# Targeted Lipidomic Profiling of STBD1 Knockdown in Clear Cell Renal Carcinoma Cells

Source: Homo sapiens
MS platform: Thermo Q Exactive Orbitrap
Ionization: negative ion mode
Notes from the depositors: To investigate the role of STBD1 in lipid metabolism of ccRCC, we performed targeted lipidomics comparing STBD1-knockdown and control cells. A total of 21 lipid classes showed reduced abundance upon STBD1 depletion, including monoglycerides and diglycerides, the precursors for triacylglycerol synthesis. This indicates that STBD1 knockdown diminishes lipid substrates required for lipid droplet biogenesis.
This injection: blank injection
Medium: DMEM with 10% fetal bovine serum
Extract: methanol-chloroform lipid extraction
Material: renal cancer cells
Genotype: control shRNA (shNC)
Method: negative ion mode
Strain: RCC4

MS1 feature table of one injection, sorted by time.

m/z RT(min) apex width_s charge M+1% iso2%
306.9194 5.60 8.9e4 16 - - -
399.1845 5.60 8.4e4 9 - - -
325.2176 5.60 8.0e4 28 1 23 17
510.8820 5.60 7.9e4 13 - - -
236.1052 5.60 7.9e4 8 - - -
650.8688 5.60 7.7e4 11 - - -
442.8946 5.60 6.9e4 135 - - -
371.9010 5.60 6.2e4 9 - - -
231.9314 5.60 6.1e4 9 - - -
398.8866 5.60 5.9e4 8 - - -
464.8788 5.60 5.8e4 9 - - -
238.9315 5.60 5.7e4 13 - - -
254.9264 5.60 5.7e4 11 - - -
368.8898 5.60 5.6e4 13 - - -
504.8648 5.60 5.3e4 16 - - -
362.9412 5.60 5.2e4 13 - - -
572.8523 5.60 5.1e4 13 - - -
221.1543 5.60 5.0e4 8 - - -
718.8557 5.60 5.0e4 13 - - -
443.8655 5.60 4.9e4 9 - - -
508.8767 5.60 4.7e4 13 - - -
576.8644 5.60 4.4e4 13 - - -
507.8763 5.60 4.2e4 9 - - -
239.9492 5.60 4.1e4 11 - - -
473.3065 5.60 4.0e4 33 - - -
646.8570 5.60 3.9e4 27 - - -
644.8508 5.60 3.6e4 9 - - -
421.2266 5.60 3.5e4 8 - - -
339.2331 5.60 3.4e4 16 - - -
372.9019 5.60 3.1e4 9 - - -
501.8620 5.60 3.1e4 11 - - -
308.9165 5.60 2.9e4 24 - - -
351.2520 5.60 2.9e4 8 - - -
386.8626 5.60 2.9e4 16 - - -
361.1636 5.60 2.9e4 13 - - -
445.1497 5.60 2.8e4 6 - - -
433.8744 5.60 2.8e4 11 - - -
487.3222 5.60 2.5e4 11 - - -
714.8440 5.60 2.5e4 44 - - -
338.1979 5.60 2.5e4 8 - - -
427.8590 5.60 2.4e4 8 - - -
400.9096 5.60 2.4e4 9 - - -
420.1556 5.60 2.4e4 8 - - -
231.8710 5.60 2.4e4 9 - - -
534.8614 5.60 2.4e4 13 - - -
500.8527 5.60 2.3e4 14 - - -
432.8656 5.60 2.2e4 19 - - -
506.8617 5.60 2.1e4 11 - - -
204.9400 5.60 2.1e4 11 - - -
300.9024 5.60 2.1e4 19 - - -
240.9286 5.60 2.0e4 25 - - -
466.8736 5.60 2.0e4 11 - - -
708.8278 5.60 1.9e4 32 - - -
736.8297 5.60 1.9e4 25 - - -
566.9028 5.60 1.9e4 48 - - -
401.9258 5.60 1.9e4 17 - - -
569.8487 5.60 1.8e4 9 - - -
841.5033 5.60 1.8e4 19 - - -
241.9461 5.60 1.8e4 13 - - -
390.8741 5.60 1.8e4 14 - - -
312.8854 5.60 1.8e4 13 - - -
239.1288 5.60 1.7e4 24 - - -
377.2731 5.60 1.7e4 11 - - -
495.8465 5.60 1.7e4 16 - - -
220.1465 5.60 1.7e4 13 - - -
285.9084 5.60 1.7e4 11 - - -
344.1358 5.60 1.6e4 8 - - -
225.1493 5.60 1.5e4 14 - - -
260.9164 5.60 1.5e4 13 - - -
574.8496 5.60 1.4e4 16 - - -
643.8512 5.60 1.4e4 14 - - -
273.8813 5.60 1.4e4 8 - - -
402.8854 5.60 1.4e4 22 - - -
692.8543 5.60 1.3e4 16 - - -
638.8263 5.60 1.2e4 27 - - -
221.0244 5.60 1.2e4 11 - - -
225.9600 5.60 1.1e4 17 - - -
456.8619 5.60 1.0e4 14 - - -
618.8509 5.60 1.0e4 16 - - -
578.8696 5.63 7.1e4 27 - - -
440.8893 5.63 5.6e4 9 - - -
365.8876 5.63 3.7e4 11 - - -
316.8970 5.63 2.9e4 11 - - -
526.8501 5.63 2.8e4 9 - - -
430.9270 5.63 2.5e4 44 3 43 -
786.8437 5.63 2.4e4 30 - - -
575.8638 5.63 2.4e4 13 - - -
393.8939 5.63 2.3e4 11 - - -
563.8343 5.63 2.2e4 11 - - -
269.1551 5.63 2.2e4 13 - - -
200.8585 5.63 2.2e4 13 - - -
598.8554 5.63 2.1e4 13 - - -
255.8222 5.63 2.1e4 11 - - -
712.8393 5.63 2.0e4 13 - - -
275.8795 5.63 1.9e4 16 - - -
562.8233 5.63 1.9e4 6 - - -
350.8433 5.63 1.8e4 13 - - -
605.8884 5.63 1.8e4 17 - - -
498.8488 5.63 1.6e4 19 - - -
726.7997 5.63 1.6e4 16 - - -
602.8496 5.63 1.6e4 14 - - -
780.8268 5.63 1.5e4 27 - - -
429.8599 5.63 1.5e4 14 - - -
299.9609 5.63 1.4e4 13 - - -
202.9392 5.63 1.4e4 9 - - -
207.1388 5.63 1.4e4 33 - - -
438.8741 5.63 1.4e4 16 - - -
244.8976 5.63 1.3e4 20 - - -
702.8107 5.63 1.3e4 14 - - -
453.9411 5.63 1.2e4 17 - - -
566.8368 5.63 1.2e4 22 - - -
404.8820 5.63 1.2e4 13 - - -
556.8790 5.63 1.1e4 28 - - -
232.9146 5.63 1.1e4 48 - - -
255.1240 5.63 1.1e4 63 - - -
630.8115 5.63 1.1e4 27 - - -
376.9038 5.65 2.7e4 22 - - -
321.2801 5.65 2.5e4 11 - - -
636.8266 5.65 2.4e4 11 - - -
512.8792 5.65 2.4e4 20 - - -
335.8911 5.65 2.4e4 17 - - -
537.9011 5.65 2.0e4 13 - - -
370.8867 5.65 1.9e4 17 - - -
782.8322 5.65 1.8e4 28 - - -
258.9010 5.65 1.3e4 13 - - -
634.8232 5.65 1.3e4 22 - - -
201.9405 5.65 1.2e4 14 - - -
706.8151 5.65 1.2e4 22 - - -
214.7830 5.65 1.1e4 120 - - -
409.2055 5.68 4.4e4 8 - - -
380.8729 5.68 1.3e4 16 - - -
730.8144 5.68 1.2e4 53 - - -
867.5181 5.71 6.4e4 20 1 51 -
454.2034 5.71 1.7e4 6 - - -
776.8147 5.71 1.5e4 25 - - -
935.5084 5.73 1.1e4 9 - - -
913.5845 5.78 4.0e4 6 1 62 -
843.5186 5.78 1.6e4 37 1 80 -
979.5990 5.81 2.0e4 6 - - -
672.8600 5.81 1.1e4 58 - - -
961.6054 5.84 9.6e4 8 1 67 22
495.3043 5.84 1.3e4 9 - - -
505.3331 5.86 1.1e5 8 1 34 -
619.3102 5.86 4.7e4 8 1 52 -
522.3232 5.86 1.9e4 8 - - -
1265.9817 5.86 1.0e4 14 - - -
817.5040 5.89 3.4e4 23 1 44 -
327.2181 5.89 1.4e4 79 - - -
459.3276 5.89 1.2e4 11 - - -
560.8852 5.99 1.0e4 44 - - -
323.9095 6.04 1.1e4 88 - - -
805.5027 6.07 1.4e4 14 - - -
642.8383 6.12 1.0e4 45 - - -
303.1454 6.12 1.0e4 28 - - -
716.8414 6.17 1.1e4 22 - - -
459.3274 6.19 4.4e4 8 1 34 -
495.3043 6.19 1.8e4 11 - - -
505.3334 6.22 1.3e4 8 - - -
634.8899 6.22 1.0e4 44 - - -
820.5721 6.25 3.3e4 9 1 30 -
769.5036 6.25 2.6e4 25 1 54 -
265.9509 6.25 1.0e4 72 - - -
595.8590 6.27 1.1e4 16 - - -
855.5047 6.35 2.0e4 6 - - -
611.4096 6.38 2.3e4 6 - - -
730.8163 6.38 1.1e4 60 - - -
854.8313 6.41 1.5e4 48 - - -
929.4780 6.41 1.1e4 17 - - -
861.4909 6.46 1.9e4 22 - - -
758.5351 6.46 1.5e4 19 - - -
692.8552 6.46 1.1e4 27 - - -
881.5196 6.48 5.2e4 9 1 43 -
869.5344 6.48 1.5e4 19 - - -
1265.9822 6.48 1.1e4 43 - - -
687.4040 6.51 2.3e4 6 - - -
255.1241 6.51 1.1e4 42 - - -
1422.7741 6.56 1.1e5 8 1 79 41
719.4873 6.56 4.7e4 14 1 45 -
955.4936 6.56 4.6e4 21 - - -
1490.7616 6.56 3.7e4 6 1 97 -
1558.7466 6.56 2.5e4 6 - - -
1235.9905 6.56 1.7e4 13 - - -
373.2236 6.56 1.3e4 16 - - -
379.9219 6.56 1.1e4 19 - - -
887.5065 6.59 8.2e4 19 1 52 -
1023.4808 6.59 2.8e4 19 - - -
877.4770 6.59 2.3e4 13 - - -
756.5187 6.59 1.3e4 17 - - -
226.9663 6.59 1.1e4 14 - - -
338.1979 6.59 1.1e4 24 - - -
309.2076 6.62 1.0e4 22 - - -
956.4965 6.64 2.6e4 19 - - -
248.9837 6.64 1.8e4 75 - - -
1287.6824 6.67 4.6e4 8 1 96 -
1091.4686 6.67 1.4e4 18 - - -
253.1446 6.67 1.1e4 8 - - -
221.0817 6.67 1.1e4 24 - - -
1219.6934 6.69 1.1e5 8 1 70 38
243.9530 6.69 4.7e4 146 - - -
1355.6679 6.69 3.3e4 8 - - -
652.4565 6.69 1.8e4 13 1 60 -
213.0150 6.69 1.2e4 26 - - -
207.0662 6.69 1.1e4 85 - - -
502.1384 6.69 1.1e4 37 - - -
248.9868 6.72 2.4e4 108 - - -
605.8887 6.72 1.3e4 48 - - -
678.4726 6.72 1.1e4 10 - - -
556.8780 6.72 1.0e4 21 - - -
745.5037 6.75 6.5e4 24 - - -
299.1867 6.75 1.2e4 13 - - -
447.9098 6.75 1.2e4 22 - - -
359.2080 6.75 1.1e4 43 - - -
599.8720 6.75 1.0e4 21 - - -
795.5177 6.77 3.5e4 32 1 55 -
813.4923 6.77 1.5e4 21 - - -
338.1977 6.77 1.1e4 24 - - -
446.3771 6.80 3.0e4 6 - - -
1066.6525 6.80 2.2e4 6 - - -
438.8744 6.80 1.2e4 16 - - -
393.8940 6.80 1.2e4 43 - - -
881.5189 6.83 5.0e4 10 1 45 -
746.5063 6.83 3.5e4 26 1 32 -
317.1607 6.83 1.0e4 18 - - -
787.5229 6.86 5.1e4 10 1 55 -
878.5853 6.86 3.9e4 8 - - -
855.5102 6.86 2.9e4 10 - - -
923.4980 6.86 2.0e4 8 - - -
734.4775 6.86 1.5e4 6 - - -
659.5161 6.86 1.3e4 8 - - -
564.4040 6.88 4.4e4 10 1 42 -
889.5163 6.88 1.6e4 33 - - -
821.5342 6.91 9.2e4 16 1 58 22
957.5066 6.91 1.3e4 13 - - -
366.8749 6.91 1.2e4 30 - - -
590.8250 6.91 1.1e4 51 - - -
221.0245 6.91 1.0e4 66 - - -
734.8303 6.91 1.0e4 24 - - -
907.5350 6.93 9.2e4 10 1 53 -
288.9367 6.93 1.4e4 21 - - -
1356.8012 6.96 1.1e5 8 1 64 29
1424.7905 6.96 2.0e4 6 - - -
315.8337 6.96 1.6e4 58 - - -
208.0976 6.96 1.3e4 26 - - -
373.2236 6.96 1.3e4 53 - - -
807.5039 6.99 5.3e4 11 1 52 -
858.4742 6.99 3.0e4 13 - - -
226.9623 6.99 1.5e4 55 - - -
845.5343 6.99 1.3e4 18 - - -
790.4860 7.02 5.8e4 13 1 46 -
926.4618 7.02 2.3e4 9 - - -
792.8605 7.02 1.9e4 51 - - -
232.9146 7.02 1.2e4 52 - - -
283.2283 7.02 1.2e4 63 - - -
466.8739 7.02 1.0e4 51 - - -
813.5386 7.04 6.2e4 11 1 61 -
881.5258 7.04 4.3e4 9 1 59 -
411.2213 7.04 3.7e4 6 - - -
949.5133 7.04 2.2e4 9 - - -
685.5307 7.04 2.1e4 8 - - -
672.8599 7.04 1.8e4 19 - - -
440.2239 7.04 1.1e4 11 - - -
255.1241 7.04 1.0e4 18 - - -
1153.7223 7.07 1.0e5 8 1 69 -
640.4256 7.07 5.8e4 6 1 61 -
562.3665 7.07 4.9e4 6 1 42 -
560.3691 7.07 4.5e4 6 - - -
904.6004 7.07 3.4e4 6 - - -
1221.7103 7.07 2.3e4 6 - - -
704.8143 7.07 1.7e4 60 - - -
231.8709 7.07 1.7e4 21 - - -
341.2699 7.07 1.6e4 43 - - -
1017.4997 7.07 1.5e4 6 - - -
330.8996 7.07 1.4e4 13 - - -
854.8300 7.07 1.2e4 32 - - -
377.2731 7.07 1.2e4 50 - - -
772.8020 7.07 1.2e4 40 - - -
277.1446 7.07 1.1e4 35 - - -
925.5076 7.09 4.1e4 8 - - -
223.0974 7.09 1.3e4 11 - - -
574.8502 7.09 1.2e4 18 - - -
239.0927 7.09 1.1e4 39 - - -
710.8250 7.09 1.1e4 18 - - -
272.2314 7.09 1.0e4 72 - - -
848.5457 7.12 2.4e4 19 1 49 -
296.8907 7.12 2.4e4 82 - - -
901.5077 7.12 2.3e4 10 1 43 -
400.9095 7.12 1.4e4 55 - - -
969.4978 7.12 1.4e4 11 - - -
281.2125 7.12 1.1e4 40 - - -
248.9545 7.12 1.0e4 45 - - -
427.8590 7.12 1.0e4 48 - - -
485.3488 7.12 1.0e4 32 - - -
771.5189 7.15 6.3e4 23 1 55 25
680.4154 7.15 1.2e4 6 - - -
429.8600 7.15 1.1e4 45 - - -
832.5147 7.17 2.9e4 13 - - -
884.4901 7.17 2.6e4 18 1 60 -
817.5053 7.17 2.2e4 18 - - -
1135.7102 7.17 1.9e4 6 - - -
952.4764 7.17 1.5e4 13 1 71 -
220.8773 7.17 1.1e4 18 - - -
1019.5095 7.20 8.0e4 8 1 54 -
918.5484 7.20 4.1e4 8 1 45 -
1155.4846 7.20 3.0e4 6 - - -
941.4936 7.20 2.8e4 8 - - -
1081.4796 7.20 1.8e4 6 - - -
213.0767 7.20 1.4e4 48 - - -
216.7802 7.20 1.1e4 47 - - -
1087.4973 7.23 5.5e4 6 1 57 -
1131.1283 7.23 2.4e4 8 - - -
1223.4725 7.23 1.6e4 6 - - -
1077.4656 7.23 1.5e4 6 - - -
214.7829 7.23 1.2e4 83 - - -
380.8729 7.23 1.1e4 18 - - -
562.8243 7.23 1.1e4 15 - - -
228.9027 7.23 1.1e4 16 - - -
589.9010 7.23 1.1e4 23 - - -
798.5336 7.25 4.4e4 13 1 54 -
816.5022 7.25 4.0e4 19 - - -
759.5182 7.25 2.7e4 10 - - -
568.8404 7.25 2.2e4 75 - - -
634.8896 7.25 1.2e4 47 - - -
438.8742 7.25 1.0e4 30 - - -
706.5035 7.28 9.7e4 6 1 51 36
797.5341 7.28 3.1e4 37 - - -
784.5197 7.28 3.1e4 6 - - -
298.8876 7.28 1.6e4 34 - - -
506.8620 7.28 1.3e4 56 - - -
256.8658 7.28 1.3e4 37 - - -
977.5374 7.28 1.3e4 10 - - -
760.4915 7.31 2.9e4 7 - - -
364.8779 7.31 1.5e4 76 - - -
732.4834 7.31 1.5e4 19 - - -
721.5510 7.34 7.7e4 11 1 38 15
1119.7149 7.34 4.1e4 7 - - -
226.9662 7.34 1.3e4 21 - - -
643.8509 7.34 1.2e4 15 - - -
719.4879 7.36 2.5e4 10 - - -
570.8374 7.36 1.4e4 50 - - -
672.8587 7.36 1.4e4 11 - - -
726.5304 7.39 1.4e4 6 - - -
515.8965 7.39 1.3e4 19 - - -
716.8415 7.39 1.1e4 21 - - -
660.4613 7.42 1.6e4 13 - - -
522.8377 7.42 1.1e4 10 - - -
843.5208 7.44 1.7e4 11 - - -
595.8596 7.44 1.3e4 13 - - -
732.5193 7.47 1.0e5 8 1 27 31
810.5366 7.47 3.5e4 6 - - -
431.2596 7.47 1.3e4 32 - - -
313.2022 7.47 1.1e4 21 - - -
395.9088 7.47 1.1e4 21 - - -
892.6015 7.50 2.3e4 6 - - -
387.2393 7.50 1.8e4 50 - - -
780.8256 7.50 1.3e4 13 - - -
459.8848 7.50 1.1e4 24 - - -
331.1767 7.50 1.1e4 34 - - -
492.8977 7.50 1.1e4 37 - - -
1032.5251 7.52 1.1e5 6 1 40 -
721.5033 7.52 9.2e4 8 - - -
1100.5120 7.52 6.7e4 6 - - -
886.5199 7.52 6.6e4 6 - - -
951.5226 7.52 4.3e4 8 - - -
954.5075 7.52 4.2e4 8 - - -
1168.4986 7.52 3.3e4 8 - - -
225.8971 7.52 2.9e4 16 - - -
1022.4960 7.52 2.8e4 6 - - -
889.5216 7.52 2.7e4 15 - - -
957.5093 7.52 2.4e4 8 - - -
1090.4820 7.52 2.4e4 6 - - -
895.5422 7.52 1.9e4 15 - - -
853.6752 7.52 1.7e4 6 - - -
531.8838 7.52 1.7e4 15 - - -
638.8252 7.52 1.7e4 15 - - -
253.1809 7.52 1.5e4 23 - - -
273.8816 7.52 1.3e4 16 - - -
205.0503 7.52 1.1e4 18 - - -
745.5038 7.55 3.2e4 16 1 57 -
758.4983 7.55 2.7e4 21 - - -
927.5237 7.55 2.4e4 18 - - -
370.8868 7.55 1.2e4 18 - - -
228.9599 7.55 1.0e4 23 - - -
859.5350 7.58 1.2e5 10 1 44 19
795.5188 7.58 4.1e4 10 1 31 -
782.8317 7.58 1.8e4 19 - - -
502.8502 7.58 1.6e4 71 - - -
299.1866 7.58 1.3e4 10 - - -
776.8151 7.58 1.3e4 36 - - -
736.5176 7.60 4.9e4 10 1 42 -
784.5145 7.60 3.3e4 8 - - -
1189.7564 7.60 2.8e4 8 1 99 -
686.4778 7.60 2.5e4 6 - - -
343.2494 7.60 1.3e4 36 - - -
605.8887 7.60 1.1e4 15 - - -
1028.5078 7.63 2.1e4 13 - - -
648.8542 7.63 1.5e4 75 - - -
892.5329 7.66 6.7e4 10 1 53 -
547.5080 7.66 6.4e4 7 - - -
815.5063 7.66 6.1e4 23 1 61 -
537.4790 7.66 5.9e4 7 - - -
